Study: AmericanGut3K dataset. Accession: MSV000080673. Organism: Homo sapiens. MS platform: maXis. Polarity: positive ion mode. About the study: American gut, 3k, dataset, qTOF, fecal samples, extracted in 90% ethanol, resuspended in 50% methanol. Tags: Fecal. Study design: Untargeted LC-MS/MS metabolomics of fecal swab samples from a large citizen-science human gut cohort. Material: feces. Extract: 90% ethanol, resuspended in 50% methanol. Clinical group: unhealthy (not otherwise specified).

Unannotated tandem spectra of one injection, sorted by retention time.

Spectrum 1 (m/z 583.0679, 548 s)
m/e	Abund
89.0594	8
103.0361	9
117.0905	21
175.1305	15
205.1048	10
301.2103	10
302.2101	16
302.7184	16
310.3094	9
311.2947	8
313.2144	15
313.9691	8
324.2888	10
342.7208	9
351.7257	10
373.3463	10
486.3435	8
488.3322	12
554.1248	11
558.0053	39
580.3862	100
580.5491	17
580.8879	79
581.2870	12
581.3846	34
581.5301	10

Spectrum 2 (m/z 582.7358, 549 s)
m/e	Abund
87.0453	12
97.0660	8
146.8343	6
156.0772	7
157.0999	7
175.1355	13
186.1258	21
198.9128	7
215.1478	7
228.8243	9
233.1744	6
244.1713	7
267.8576	9
283.2639	15
296.2586	9
302.2019	7
310.3147	8
311.9579	7
312.3156	7
478.2591	9
524.8604	8
553.4290	8
558.0163	17
559.1830	8
579.5629	9
580.3885	100
580.5087	9
580.8903	34

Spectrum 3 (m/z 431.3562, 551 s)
m/e	Abund
93.0704	3
98.9849	100
116.0098	3
135.0805	4
137.0559	3
165.0916	5
167.0699	5
207.0943	3
255.2305	3
379.3339	3
404.3543	3
415.2342	4
429.2851	8
429.3190	9
429.3729	11
431.3588	16

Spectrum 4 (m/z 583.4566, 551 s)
m/e	Abund
117.0900	17
163.1509	10
166.1591	15
186.1221	11
209.1318	10
228.1544	12
233.1832	11
253.2075	11
273.1843	13
280.2608	14
282.2782	11
296.2593	12
302.1998	13
306.2093	12
310.3140	15
413.7918	11
438.2855	11
438.7842	13
476.0059	17
487.3239	17
503.3239	16
524.3361	11
558.0141	61
580.5385	11
581.2808	12
581.3702	17
581.4413	100
583.4511	91

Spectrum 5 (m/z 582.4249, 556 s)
m/e	Abund
87.0470	90
95.0883	36
107.0902	33
108.0906	40
123.0792	36
149.1084	34
185.1055	33
255.2330	58
280.2747	31
283.2664	52
312.3091	37
318.1794	33
319.2310	33
339.3130	31
389.2742	49
401.4202	39
554.5732	35
557.7379	33
579.3637	51
579.5428	88
579.5881	49
580.3514	44
580.4102	100
580.5364	36

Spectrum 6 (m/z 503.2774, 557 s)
m/e	Abund
146.1152	9
147.1137	7
155.1434	8
199.1117	6
228.0585	9
319.1264	6
325.1941	5
333.1805	7
341.1834	5
381.1981	6
424.3261	6
461.3867	7
477.3814	6
488.5717	8
501.2953	7
501.3582	18
501.4785	7
503.2803	100

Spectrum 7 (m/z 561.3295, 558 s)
m/e	Abund
87.0434	6
95.0894	6
117.0892	5
124.0867	13
125.0892	5
127.1181	6
137.1332	5
139.0785	5
150.0800	5
171.1413	19
227.1982	21
281.1786	5
281.3035	13
282.2797	94
283.2668	10
283.2834	13
284.2701	7
299.3060	16
309.3318	21
310.3113	100
311.3184	11
385.4027	5
395.3843	5
515.3366	10
558.5300	5
559.3395	8
559.3840	52
561.3256	48

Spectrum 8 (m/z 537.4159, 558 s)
m/e	Abund
87.0451	5
89.0603	8
115.0785	3
178.0124	4
185.1342	4
198.9075	5
203.1292	3
216.9224	6
218.1705	5
237.2248	4
239.1501	4
255.2307	5
282.2797	47
283.2799	15
284.2787	3
299.3048	12
327.1960	3
355.0782	5
371.1123	4
371.2156	4
372.1042	5
373.0800	4
415.4134	4
477.0475	3
523.3481	3
535.3304	4
535.4922	3
537.4143	100

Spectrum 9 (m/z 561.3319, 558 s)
m/e	Abund
87.0395	4
98.9828	8
100.0863	4
124.0902	26
157.0821	6
175.1204	5
189.8241	7
204.1453	5
221.1519	5
227.2094	19
228.2143	9
255.2293	7
274.2376	6
281.2967	22
282.2799	100
283.2665	22
299.3090	7
309.3228	7
310.3105	84
327.3413	33
339.3290	4
357.8825	4
394.2549	4
515.3382	7
547.5323	4
552.0479	5
559.3857	51
559.4902	4

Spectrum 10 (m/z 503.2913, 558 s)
m/e	Abund
99.0819	57
117.0935	45
224.1181	30
311.2934	100
341.1939	40
342.1870	41
356.1792	38
457.2686	36
501.3721	96

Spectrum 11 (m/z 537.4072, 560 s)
m/e	Abund
87.0446	20
100.0768	8
124.0856	8
147.0726	9
198.9132	11
203.1312	8
205.1618	9
212.0043	11
243.2080	8
249.1185	8
251.0451	10
255.2236	11
256.2717	8
264.2833	12
281.2957	21
282.2024	9
282.2794	58
282.3185	10
283.2871	26
299.3049	22
300.0666	10
316.2348	8
320.1998	10
363.7788	8
381.7970	9
510.4045	10
534.4987	8
537.4142	100

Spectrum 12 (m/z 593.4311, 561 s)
m/e	Abund
77.0638	12
81.0312	30
84.0897	9
100.0820	8
108.0847	9
117.0926	100
163.0433	9
175.1314	25
186.1243	27
215.1450	35
227.2016	12
233.1813	9
234.1865	9
244.1668	27
274.2011	13
291.2160	16
309.3272	15
310.3156	46
311.2827	9
311.3152	27
334.2581	12
336.2257	9
389.2574	10
433.3081	9
462.4172	11
543.8831	10
579.8467	14
591.4008	13
